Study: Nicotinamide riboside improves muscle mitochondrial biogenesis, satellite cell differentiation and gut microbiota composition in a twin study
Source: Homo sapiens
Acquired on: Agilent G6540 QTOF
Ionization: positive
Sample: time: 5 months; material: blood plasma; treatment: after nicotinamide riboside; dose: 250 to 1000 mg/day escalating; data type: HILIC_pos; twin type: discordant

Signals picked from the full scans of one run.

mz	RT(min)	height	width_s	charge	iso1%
199.083	1.91	2.0e3	4	-	-
454.294	1.91	1.5e3	4	1	30
143.154	1.91	5.8e2	9	-	-
324.996	1.91	5.7e2	11	-	-
566.571	1.91	4.0e2	15	-	-
383.396	1.91	4.0e2	12	-	-
226.183	1.92	1.1e3	8	-	-
141.958	1.92	9.3e2	9	-	-
391.342	1.92	7.3e2	25	-	-
275.095	1.92	5.1e2	13	-	-
239.149	1.93	1.3e3	3	-	-
536.332	1.93	9.7e2	5	-	-
304.153	1.93	6.3e2	3	-	-
485.360	1.93	5.0e2	4	-	-
626.299	1.94	8.1e2	3	-	-
175.081	1.94	7.5e2	4	-	-
364.143	1.94	7.4e2	9	-	-
172.097	1.94	5.8e2	4	-	-
530.324	1.94	5.1e2	4	-	-
289.293	1.94	4.4e2	13	-	-
192.106	1.95	1.9e3	3	1	22
391.284	1.95	8.7e2	8	-	-
272.232	1.95	5.6e2	10	-	-
172.133	1.95	4.5e2	15	-	-
112.039	1.96	6.2e2	5	-	-
313.157	1.96	5.9e2	5	-	-
115.071	1.96	5.0e2	10	-	-
537.535	1.97	1.1e3	45	-	-
256.118	1.97	8.3e2	3	-	-
266.222	1.97	7.6e2	12	-	-
195.149	1.97	6.6e2	5	-	-
210.162	1.97	6.2e2	10	-	-
672.522	1.97	6.1e2	7	-	-
141.102	1.97	5.8e2	5	-	-
218.078	1.97	5.5e2	7	-	-
313.153	1.97	5.1e2	4	-	-
428.378	1.97	5.0e2	7	-	-
525.372	1.97	4.4e2	16	-	-
490.285	1.97	4.3e2	5	-	-
625.212	1.97	4.0e2	2	-	-
564.249	1.98	6.9e2	3	-	-
206.118	1.98	5.7e2	4	-	-
446.260	1.98	5.6e2	5	-	-
616.188	1.98	5.1e2	2	-	-
181.170	1.98	4.9e2	38	-	-
1051.576	1.98	4.8e2	3	1	81
169.133	1.98	4.8e2	14	-	-
615.180	1.98	4.5e2	6	-	-
166.086	1.98	4.0e2	5	-	-
244.191	1.99	1.2e3	37	-	-
601.267	1.99	1.1e3	7	-	-
236.939	1.99	7.2e2	5	-	-
193.142	1.99	7.2e2	8	-	-
1027.574	1.99	5.6e2	3	-	-
243.208	1.99	4.8e2	16	-	-
592.189	2.00	6.7e2	5	-	-
234.222	2.00	5.8e2	7	-	-
385.349	2.00	5.0e2	13	-	-
174.125	2.00	4.9e2	7	-	-
185.164	2.00	4.2e2	16	-	-
352.167	2.01	2.1e3	3	1	20
226.181	2.01	1.0e3	6	-	-
550.291	2.01	6.6e2	5	-	-
347.314	2.01	5.9e2	13	-	-
288.228	2.01	5.8e2	4	-	-
256.175	2.01	4.5e2	13	-	-
142.096	2.02	6.3e2	24	-	-
1003.575	2.02	5.7e2	4	-	-
483.408	2.03	1.5e3	52	-	-
534.316	2.03	9.4e2	6	-	-
312.158	2.03	8.3e2	8	-	-
402.231	2.03	8.1e2	3	-	-
322.284	2.03	5.9e2	10	-	-
352.326	2.03	4.5e2	7	-	-
213.144	2.04	5.8e2	13	-	-
454.374	2.04	4.9e2	16	-	-
672.288	2.06	1.2e3	5	1	50
309.298	2.06	6.8e2	12	-	-
128.071	2.06	6.3e2	4	-	-
363.310	2.06	6.1e2	20	-	-
358.207	2.07	8.0e2	4	-	-
679.510	2.07	6.9e2	7	-	-
708.500	2.07	5.8e2	27	-	-
156.113	2.07	4.6e2	15	-	-
180.100	2.07	4.4e2	4	-	-
209.164	2.07	4.3e2	9	-	-
159.149	2.08	9.4e2	4	-	-
229.199	2.08	8.0e2	6	-	-
522.258	2.08	7.1e2	8	-	-
494.815	2.08	5.8e2	4	-	-
333.302	2.08	5.1e2	7	-	-
440.384	2.08	4.5e2	15	-	-
356.077	2.08	4.0e2	9	-	-
378.178	2.08	4.0e2	5	-	-
130.050	2.09	2.1e3	4	-	-
310.168	2.09	1.6e3	5	-	-
351.330	2.09	7.0e2	32	-	-
203.064	2.09	5.8e2	17	-	-
305.074	2.09	5.0e2	2	-	-
551.210	2.10	1.3e3	4	-	-
285.298	2.10	8.4e2	18	-	-
296.163	2.10	8.2e2	4	-	-
218.076	2.10	7.0e2	7	-	-
322.288	2.10	6.0e2	7	-	-
675.673	2.10	5.8e2	3	-	-
523.360	2.10	4.9e2	6	-	-
247.109	2.11	6.3e2	4	-	-
396.357	2.11	4.0e2	7	-	-
126.066	2.12	1.2e3	4	-	-
672.518	2.12	6.1e2	2	-	-
336.315	2.13	1.2e3	25	-	-
584.471	2.13	8.7e2	6	-	-
148.042	2.13	7.1e2	5	-	-
346.130	2.13	6.1e2	4	-	-
363.313	2.13	6.0e2	3	-	-
306.283	2.13	4.6e2	11	-	-
354.338	2.13	4.1e2	5	-	-
174.954	2.13	4.0e2	14	-	-
237.233	2.14	5.2e2	34	-	-
185.164	2.14	4.5e2	9	-	-
111.055	2.14	4.1e2	3	-	-
364.138	2.14	4.0e2	9	-	-
314.180	2.15	9.0e2	4	-	-
568.187	2.15	5.3e2	3	-	-
133.084	2.15	4.1e2	4	-	-
308.294	2.16	1.7e3	70	-	-
337.143	2.16	1.4e3	34	-	-
955.577	2.16	8.7e2	3	1	48
567.181	2.16	6.5e2	5	-	-
251.185	2.16	6.4e2	15	-	-
166.072	2.16	5.0e2	3	-	-
484.407	2.16	4.9e2	4	-	-
391.339	2.16	4.5e2	5	-	-
484.385	2.16	4.1e2	10	-	-
501.276	2.17	1.3e3	5	-	-
408.181	2.17	6.4e2	10	-	-
516.247	2.17	6.3e2	6	-	-
239.151	2.17	6.2e2	4	-	-
538.537	2.17	5.2e2	12	-	-
123.055	2.17	4.1e2	13	-	-
245.188	2.18	1.2e3	5	-	-
524.372	2.18	6.2e2	24	-	-
174.125	2.18	6.0e2	18	-	-
391.344	2.18	5.9e2	6	-	-
577.211	2.18	5.5e2	4	-	-
322.285	2.19	7.2e2	9	-	-
708.495	2.19	5.6e2	9	-	-
697.341	2.19	5.6e2	4	-	-
144.102	2.20	1.0e3	4	-	-
230.137	2.20	1.0e3	3	-	-
318.184	2.20	6.2e2	4	-	-
59.060	2.20	4.7e2	10	-	-
239.149	2.21	1.1e3	7	-	-
142.097	2.21	5.2e2	11	-	-
472.374	2.21	4.2e2	12	-	-
193.143	2.22	7.3e2	8	-	-
300.202	2.22	6.4e2	18	-	-
601.470	2.22	5.5e2	70	-	-
154.095	2.22	5.2e2	6	-	-
349.295	2.22	4.4e2	6	-	-
452.357	2.22	4.2e2	8	-	-
223.217	2.23	6.1e2	5	-	-
214.182	2.23	5.9e2	4	-	-
224.130	2.23	5.7e2	6	-	-
429.339	2.23	4.9e2	4	-	-
498.254	2.23	4.1e2	6	-	-
195.147	2.23	4.1e2	9	-	-
422.348	2.24	8.0e2	9	-	-
105.954	2.25	1.5e3	24	-	-
200.138	2.25	6.7e2	7	-	-
363.309	2.25	6.4e2	7	-	-
133.076	2.25	4.1e2	5	-	-
271.093	2.26	1.1e3	3	-	-
702.536	2.26	6.7e2	36	-	-
234.222	2.26	6.7e2	14	-	-
452.278	2.27	1.3e3	4	-	-
157.133	2.27	6.0e2	18	-	-
213.196	2.27	5.5e2	9	-	-
224.127	2.27	4.9e2	4	-	-
296.150	2.28	1.4e3	4	-	-
333.299	2.28	6.4e2	20	-	-
218.078	2.28	5.4e2	13	-	-
111.091	2.28	5.2e2	12	-	-
208.136	2.28	4.8e2	12	-	-
299.139	2.28	4.3e2	8	-	-
90.091	2.29	1.3e3	4	-	-
527.435	2.29	1.1e3	72	-	-
210.160	2.29	4.7e2	13	-	-
156.113	2.29	4.6e2	7	-	-
119.090	2.29	4.3e2	6	-	-
272.235	2.30	6.0e2	9	-	-
466.298	2.32	9.7e2	4	-	-
322.283	2.32	7.8e2	8	-	-
347.316	2.32	4.9e2	15	-	-
214.179	2.32	4.2e2	6	-	-
354.340	2.32	4.0e2	10	-	-
227.175	2.33	1.4e3	4	-	-
116.082	2.33	6.7e2	3	-	-
312.158	2.33	5.5e2	9	-	-
386.124	2.33	4.6e2	31	-	-
